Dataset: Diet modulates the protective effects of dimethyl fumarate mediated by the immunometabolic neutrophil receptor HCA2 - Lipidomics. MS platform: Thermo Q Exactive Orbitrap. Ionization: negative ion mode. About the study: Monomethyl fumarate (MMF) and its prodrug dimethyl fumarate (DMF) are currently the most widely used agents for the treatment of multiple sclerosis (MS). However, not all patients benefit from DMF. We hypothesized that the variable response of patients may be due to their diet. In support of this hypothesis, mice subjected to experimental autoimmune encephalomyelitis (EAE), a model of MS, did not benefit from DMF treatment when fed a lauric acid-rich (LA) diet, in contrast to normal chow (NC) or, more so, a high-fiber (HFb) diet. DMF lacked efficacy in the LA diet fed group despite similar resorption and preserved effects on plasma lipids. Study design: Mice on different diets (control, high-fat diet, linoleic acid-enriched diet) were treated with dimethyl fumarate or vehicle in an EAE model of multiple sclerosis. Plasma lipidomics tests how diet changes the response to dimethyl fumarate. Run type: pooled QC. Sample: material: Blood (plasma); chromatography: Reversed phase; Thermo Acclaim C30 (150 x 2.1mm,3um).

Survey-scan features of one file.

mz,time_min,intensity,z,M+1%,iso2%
928.840,18.73,1.9e5,1,18,-
942.856,18.73,1.3e5,-,-,-
796.851,18.73,7.2e4,-,-,-
814.675,18.73,6.3e4,1,51,-
932.827,18.73,5.9e4,-,-,-
834.853,18.73,5.4e4,-,-,-
888.884,18.73,4.8e4,-,-,-
830.843,18.73,4.7e4,-,-,-
861.858,18.73,4.6e4,-,-,-
780.880,18.73,4.3e4,-,-,-
816.834,18.73,4.2e4,-,-,-
877.842,18.73,4.2e4,-,-,-
852.820,18.73,3.9e4,-,-,-
687.894,18.73,3.6e4,-,-,-
970.828,18.73,3.6e4,-,-,-
802.819,18.77,4.3e4,-,-,-
710.672,18.82,1.0e5,1,48,-
1032.811,18.82,4.8e4,1,74,57
505.503,18.86,2.0e5,1,35,-
680.661,18.86,1.7e5,1,48,-
573.491,18.86,5.1e4,-,-,-
664.666,18.86,4.8e4,-,-,-
754.699,18.86,3.8e4,1,46,-
738.704,18.91,6.5e4,1,53,-
1008.808,18.95,4.2e4,1,65,-
722.672,19.00,1.8e5,1,49,-
676.666,19.00,8.0e4,1,56,-
712.644,19.00,4.9e4,1,51,-
739.663,19.00,3.8e4,-,-,-
1040.811,19.04,1.8e5,1,68,-
1108.796,19.04,3.9e4,1,76,-
887.705,19.08,9.6e4,1,60,-
902.728,19.08,4.7e4,1,63,-
1000.814,19.12,4.2e4,-,-,-
676.400,19.17,1.5e5,1,42,37
686.429,19.17,1.3e5,1,48,13
648.369,19.17,1.2e5,1,39,39
658.398,19.17,1.1e5,1,35,11
820.745,19.17,9.2e4,-,-,-
714.460,19.17,7.8e4,1,50,-
704.431,19.17,7.8e4,1,45,40
732.463,19.17,5.2e4,1,37,41
1012.731,19.17,4.5e4,1,64,-
742.492,19.17,4.2e4,1,62,-
700.480,19.17,4.2e4,1,45,-
1176.885,19.17,4.1e4,1,73,41
1042.826,19.21,1.2e5,1,73,-
846.760,19.21,6.5e4,-,-,-
918.721,19.21,5.4e4,1,53,-
1016.811,19.26,3.4e5,1,64,-
966.790,19.26,1.2e5,1,57,-
1084.798,19.26,7.9e4,1,75,-
724.686,19.26,4.9e4,-,-,-
1152.786,19.26,4.6e4,1,72,-
1220.773,19.26,4.1e4,1,69,51
768.712,19.30,5.9e4,-,-,-
1447.967,19.30,4.8e4,1,86,42
902.841,19.30,4.6e4,-,-,-
956.873,19.30,4.5e4,-,-,-
860.852,19.35,2.7e5,-,-,-
874.868,19.35,1.7e5,-,-,-
1013.830,19.35,1.1e5,1,75,23
850.823,19.35,1.0e5,-,-,-
822.759,19.35,6.1e4,1,45,-
864.839,19.35,6.0e4,-,-,-
1039.852,19.35,5.3e4,1,86,-
999.724,19.39,2.6e5,1,67,26
992.810,19.39,9.5e4,1,71,24
1005.932,19.39,6.8e4,-,-,-
848.773,19.39,3.7e4,-,-,-
988.728,19.44,5.3e4,1,65,-
968.804,19.44,4.6e4,1,60,-
1090.889,19.44,4.4e4,1,87,-
739.896,19.44,4.1e4,-,-,-
1018.823,19.48,1.3e5,1,58,24
1086.810,19.48,4.0e4,1,58,-
568.841,19.48,3.8e4,-,-,-
656.888,19.53,8.0e5,1,11,-
602.915,19.53,5.3e5,1,13,5
452.924,19.53,4.1e5,1,8,-
534.927,19.53,3.8e5,1,12,-
510.882,19.53,2.1e5,1,11,30
384.936,19.53,2.0e5,-,-,-
316.948,19.53,1.9e5,-,-,-
466.939,19.53,1.6e5,1,13,-
592.886,19.53,9.8e4,-,-,-
565.127,19.53,8.9e4,-,-,-
394.891,19.53,8.7e4,-,-,-
580.868,19.53,8.6e4,-,-,-
633.115,19.53,7.6e4,1,29,-
684.918,19.53,7.3e4,-,-,-
524.898,19.53,7.0e4,-,-,-
701.103,19.53,6.7e4,1,26,-
548.943,19.53,6.5e4,-,-,-
562.900,19.53,6.0e4,-,-,-
442.895,19.53,5.8e4,-,-,-
398.951,19.53,5.3e4,-,-,-
408.907,19.53,4.6e4,-,-,-
738.892,19.57,2.8e5,-,-,-
598.855,19.57,1.0e5,-,-,-
666.844,19.57,8.6e4,-,-,-
612.870,19.57,6.7e4,-,-,-
680.859,19.57,6.6e4,-,-,-
734.831,19.57,6.3e4,-,-,-
769.091,19.57,5.7e4,1,34,-
530.867,19.57,5.6e4,-,-,-
748.846,19.57,5.5e4,-,-,-
626.877,19.57,4.7e4,-,-,-
994.826,19.57,4.5e4,-,-,-
544.883,19.57,4.3e4,-,-,-
1117.894,19.57,4.3e4,1,78,-
616.930,19.66,9.0e4,1,13,-
590.904,19.66,5.2e4,-,-,-
996.827,19.71,1.3e5,-,-,-
862.687,19.71,1.0e5,1,66,-
1044.839,19.71,9.4e4,1,69,-
752.907,19.71,6.9e4,-,-,-
1449.981,19.71,5.0e4,1,73,-
714.930,19.71,3.9e4,-,-,-
330.964,19.71,3.8e4,-,-,-
837.079,19.76,5.3e4,1,28,-
565.558,19.76,3.8e4,1,36,-
1070.854,19.85,4.8e4,1,63,-
533.531,19.90,1.6e5,1,41,-
874.790,19.90,6.4e4,1,60,-
1046.853,19.90,5.9e4,-,-,-
601.519,19.90,4.5e4,-,-,-
1092.904,19.94,2.6e5,1,82,-
848.773,19.94,7.7e4,1,57,-
976.838,19.94,7.3e4,1,63,-
1160.892,19.94,6.7e4,1,97,-
994.823,19.94,4.8e4,1,92,-
1118.922,19.98,8.2e4,-,-,-
1066.889,20.03,1.4e5,1,78,40
666.369,20.08,4.1e4,1,44,62
796.742,20.08,3.8e4,1,56,-
1119.908,20.12,2.3e5,1,69,-
1094.897,20.12,1.2e5,1,34,-
1187.896,20.12,6.5e4,1,78,-
1255.881,20.12,4.1e4,1,86,-
1425.980,20.12,3.8e4,1,96,-
972.864,20.12,3.7e4,1,45,-
1451.995,20.17,5.3e4,1,86,-
894.812,20.17,3.8e4,-,-,-
1022.853,20.17,3.6e4,1,65,84
1002.852,20.26,1.1e5,1,71,-
362.167,20.30,1.4e5,1,14,-
1080.904,20.30,8.9e4,1,76,30
409.311,20.30,3.7e4,-,-,-
293.176,20.35,1.8e5,1,21,-
925.751,20.35,1.2e5,1,53,-
1390.052,20.35,1.1e5,1,83,38
899.736,20.35,5.9e4,1,64,-
978.851,20.39,4.8e5,1,74,-
361.163,20.44,7.1e5,-,-,-
902.818,20.44,7.1e4,1,63,-
952.835,20.48,3.4e5,1,65,-
954.850,20.48,3.2e5,1,63,-
1094.921,20.48,2.5e5,-,-,-
339.200,20.48,1.1e5,-,-,-
497.139,20.48,9.7e4,-,-,-
1162.907,20.48,6.4e4,-,-,-
1107.908,20.48,5.9e4,1,79,-
593.589,20.48,4.6e4,1,40,-
1401.980,20.48,3.9e4,1,85,-
588.898,20.53,7.7e5,1,10,4
656.886,20.53,4.1e5,1,10,-
602.914,20.53,3.3e5,1,11,-
724.874,20.53,2.4e5,1,10,-
928.836,20.53,2.3e5,1,50,-
670.902,20.53,1.9e5,-,-,-
578.869,20.53,1.6e5,-,-,-
510.882,20.53,1.5e5,-,-,-
792.861,20.53,1.4e5,-,-,-
378.153,20.53,1.3e5,-,-,-
738.889,20.53,1.1e5,-,-,-
646.857,20.53,1.1e5,-,-,-
429.151,20.53,8.8e4,-,-,-
806.877,20.53,8.8e4,-,-,-
876.803,20.53,8.2e4,1,78,-
714.845,20.53,7.8e4,-,-,-
1427.995,20.53,7.1e4,1,92,-
537.901,20.53,6.5e4,-,-,-
616.929,20.53,6.5e4,-,-,-
521.914,20.53,6.4e4,1,44,-
782.832,20.53,5.9e4,-,-,-
592.885,20.53,5.8e4,-,-,-
1454.009,20.53,5.5e4,1,97,-
580.867,20.53,5.4e4,-,-,-
379.157,20.53,5.4e4,-,-,-
701.101,20.53,5.1e4,-,-,-
605.889,20.53,5.1e4,-,-,-
512.879,20.53,4.9e4,-,-,-
918.807,20.53,4.9e4,-,-,-
524.897,20.53,4.9e4,-,-,-
632.925,20.53,4.6e4,-,-,-
564.937,20.53,4.6e4,-,-,-
630.886,20.53,4.5e4,-,-,-
1461.859,20.53,4.4e4,1,66,-
660.873,20.53,4.3e4,-,-,-
769.089,20.53,4.2e4,-,-,-
519.150,20.53,4.1e4,-,-,-
496.949,20.53,3.9e4,-,-,-
648.855,20.53,3.9e4,-,-,-
728.860,20.53,3.8e4,-,-,-
850.820,20.53,3.7e4,-,-,-
1121.922,20.58,6.6e5,1,71,-
1189.909,20.58,1.8e5,1,74,-
1257.896,20.58,1.0e5,1,73,27
1325.883,20.58,7.2e4,1,69,34
1393.869,20.58,6.5e4,1,74,32
438.098,20.58,5.2e4,1,21,-
922.847,20.58,4.7e4,-,-,-
428.070,20.58,4.3e4,-,-,-
1299.866,20.58,3.8e4,1,106,-
1529.845,20.58,3.8e4,1,62,-
607.604,20.58,3.8e4,1,35,-
1367.854,20.58,3.7e4,1,70,-
1163.895,20.63,1.2e5,1,68,27
1231.881,20.63,6.4e4,1,71,35
998.877,20.63,5.3e4,-,-,-
948.863,20.63,4.8e4,1,73,-
1147.937,20.63,3.8e4,1,77,-
1095.907,20.67,4.8e5,1,70,26
966.850,20.67,2.2e5,1,72,28
1069.889,20.67,8.4e4,1,63,21
974.877,20.67,4.5e4,1,65,-
916.834,20.72,3.8e4,1,67,-
951.765,20.72,3.7e4,1,73,-
1053.886,20.76,1.9e5,1,76,-
901.751,20.76,1.5e5,1,60,-
927.767,20.76,1.4e5,1,59,-
1004.865,20.76,1.2e5,1,73,-
930.851,20.81,3.3e5,1,65,-
942.851,20.81,1.0e5,1,59,-
1430.009,20.81,5.5e4,1,93,37
980.866,20.85,8.3e5,1,67,27
904.835,20.85,1.8e5,1,67,-
961.787,20.85,5.0e4,-,-,-
378.153,20.90,1.3e5,-,-,-
565.126,20.90,9.5e4,-,-,-
1456.024,20.90,6.6e4,1,81,-
970.835,20.90,5.7e4,1,76,-
351.134,20.90,3.8e4,-,-,-
297.153,20.90,3.7e4,-,-,-
588.898,20.94,8.8e5,1,10,-
520.910,20.94,8.1e5,1,10,3
656.886,20.94,4.7e5,1,12,-
956.866,20.94,4.6e5,1,68,-
602.914,20.94,4.0e5,1,13,-
452.923,20.94,3.3e5,-,-,-
534.926,20.94,3.2e5,1,11,-
724.874,20.94,3.0e5,1,11,-
670.902,20.94,2.2e5,-,-,-
578.869,20.94,2.0e5,-,-,-
510.882,20.94,1.7e5,-,-,-
792.861,20.94,1.6e5,-,-,-
738.889,20.94,1.4e5,-,-,-
466.938,20.94,1.4e5,1,14,-
646.857,20.94,1.3e5,-,-,-
384.935,20.94,1.3e5,-,-,-
316.948,20.94,1.2e5,-,-,-
860.849,20.94,1.1e5,-,-,-
714.845,20.94,9.8e4,-,-,-
806.876,20.94,9.7e4,-,-,-
633.114,20.94,7.7e4,-,-,-
782.832,20.94,7.7e4,-,-,-
946.836,20.94,7.5e4,1,70,-
605.889,20.94,7.4e4,-,-,-
616.929,20.94,7.2e4,-,-,-
874.865,20.94,7.1e4,-,-,-
592.885,20.94,6.9e4,-,-,-
701.101,20.94,6.5e4,-,-,-
1006.878,20.94,6.4e4,1,55,-
950.877,20.94,6.4e4,1,48,20
537.901,20.94,6.4e4,-,-,-
580.866,20.94,6.1e4,-,-,-
630.886,20.94,6.1e4,-,-,-
512.878,20.94,5.9e4,-,-,-
564.937,20.94,5.6e4,-,-,-
660.873,20.94,5.4e4,-,-,-
442.894,20.94,5.4e4,-,-,-
524.897,20.94,5.0e4,-,-,-
548.942,20.94,5.0e4,-,-,-
769.089,20.94,4.9e4,-,-,-
684.917,20.94,4.9e4,-,-,-
728.860,20.94,4.8e4,-,-,-
1010.839,20.94,4.8e4,-,-,-
648.855,20.94,4.8e4,-,-,-
850.820,20.94,4.7e4,-,-,-
621.620,20.94,4.6e4,1,44,-
562.899,20.94,4.5e4,-,-,-
698.874,20.94,4.4e4,-,-,-
920.820,20.94,4.3e4,1,50,-
326.188,20.94,4.3e4,-,-,-
496.949,20.94,4.2e4,-,-,-
398.951,20.94,3.7e4,-,-,-
1109.922,20.99,1.3e5,1,76,-
944.865,20.99,1.1e5,1,65,-
1083.905,20.99,5.0e4,1,64,23
976.892,20.99,4.7e4,1,58,-
994.881,20.99,4.4e4,1,61,20
918.850,21.04,1.3e5,1,61,29
929.782,21.04,1.2e5,1,62,-
759.723,21.04,1.0e5,1,53,-
589.593,21.04,8.9e4,-,-,-
1123.936,21.13,5.7e5,1,70,27
1418.101,21.13,1.1e5,1,94,53
1191.923,21.13,1.1e5,1,72,25
1259.909,21.13,3.7e4,1,72,-
932.866,21.17,3.9e5,1,64,28
958.881,21.17,3.3e5,1,67,-
1097.920,21.17,1.6e5,1,67,27
494.911,21.27,3.7e4,-,-,-
946.881,21.31,9.5e4,1,65,-
787.756,21.36,8.4e4,-,-,-
931.798,21.36,6.8e4,1,46,-
649.651,21.36,5.5e4,1,45,10
1486.164,21.40,2.7e5,1,103,58
656.886,21.40,8.9e4,-,-,-
724.874,21.40,6.5e4,-,-,-
378.153,21.40,5.6e4,-,-,-
429.150,21.40,5.3e4,-,-,-
497.139,21.40,5.1e4,-,-,-
670.902,21.40,4.8e4,-,-,-
578.869,21.40,4.6e4,-,-,-
510.881,21.40,4.2e4,-,-,-
1111.937,21.40,4.2e4,1,79,21
1554.151,21.40,4.0e4,-,-,-
792.861,21.40,4.0e4,-,-,-
565.126,21.40,3.7e4,-,-,-
960.894,21.45,1.5e5,1,62,24
352.853,21.54,4.9e4,-,-,-
366.869,21.54,4.7e4,-,-,-
677.682,21.63,4.3e4,1,50,-
1554.229,21.68,1.9e5,1,107,64
1126.956,21.68,6.2e4,1,36,7
588.899,21.73,7.1e5,1,10,4
520.911,21.73,6.3e5,1,10,3
656.887,21.73,3.7e5,1,12,-
602.915,21.73,3.0e5,1,12,4
724.875,21.73,2.4e5,1,13,-
534.927,21.73,2.4e5,1,11,-
325.185,21.73,1.9e5,-,-,-
670.903,21.73,1.9e5,1,13,-
578.870,21.73,1.7e5,-,-,-
792.862,21.73,1.5e5,-,-,-
510.882,21.73,1.4e5,-,-,-
738.890,21.73,1.3e5,-,-,-
646.858,21.73,1.3e5,-,-,-
311.169,21.73,1.2e5,1,18,-
378.154,21.73,1.1e5,1,37,-
714.846,21.73,1.0e5,-,-,-
315.042,21.73,9.3e4,1,12,-
497.139,21.73,8.7e4,1,20,-
860.851,21.73,8.6e4,1,18,-
806.878,21.73,8.4e4,-,-,-
565.127,21.73,8.3e4,1,26,-
429.151,21.73,7.8e4,1,23,-
384.936,21.73,7.7e4,-,-,-
592.886,21.73,7.0e4,-,-,-
316.948,21.73,7.0e4,-,-,-
633.114,21.73,6.8e4,-,-,-
782.833,21.73,6.4e4,-,-,-
660.874,21.73,6.1e4,-,-,-
580.867,21.73,6.0e4,-,-,-
874.866,21.73,5.8e4,-,-,-
701.103,21.73,5.8e4,-,-,-
616.930,21.73,5.4e4,-,-,-
928.837,21.73,5.4e4,-,-,-
630.887,21.73,5.0e4,-,-,-
850.821,21.73,4.8e4,-,-,-
524.898,21.73,4.7e4,-,-,-
728.861,21.73,4.7e4,-,-,-
648.855,21.73,4.4e4,-,-,-
942.854,21.73,4.4e4,-,-,-
632.925,21.73,4.4e4,-,-,-
512.879,21.73,4.4e4,-,-,-
351.135,21.73,4.3e4,-,-,-
996.826,21.73,4.0e4,-,-,-
442.895,21.73,3.9e4,-,-,-
1622.216,21.73,3.8e4,1,115,53
716.843,21.73,3.8e4,-,-,-
564.937,21.73,3.8e4,-,-,-
684.918,21.73,3.7e4,-,-,-
353.201,21.73,3.7e4,-,-,-
752.906,21.77,3.7e4,-,-,-
378.154,22.05,6.4e4,1,41,-
562.900,22.05,4.9e4,-,-,-
578.871,22.10,2.9e5,-,-,-
510.883,22.10,2.1e5,1,9,-
728.862,22.10,1.4e5,-,-,-
660.875,22.10,1.3e5,-,-,-
592.887,22.10,1.1e5,-,-,-
537.902,22.10,1.0e5,-,-,-
648.856,22.10,9.9e4,-,-,-
580.868,22.10,9.5e4,-,-,-
630.888,22.10,8.5e4,-,-,-
565.127,22.10,8.4e4,-,-,-
497.140,22.10,8.2e4,1,24,-
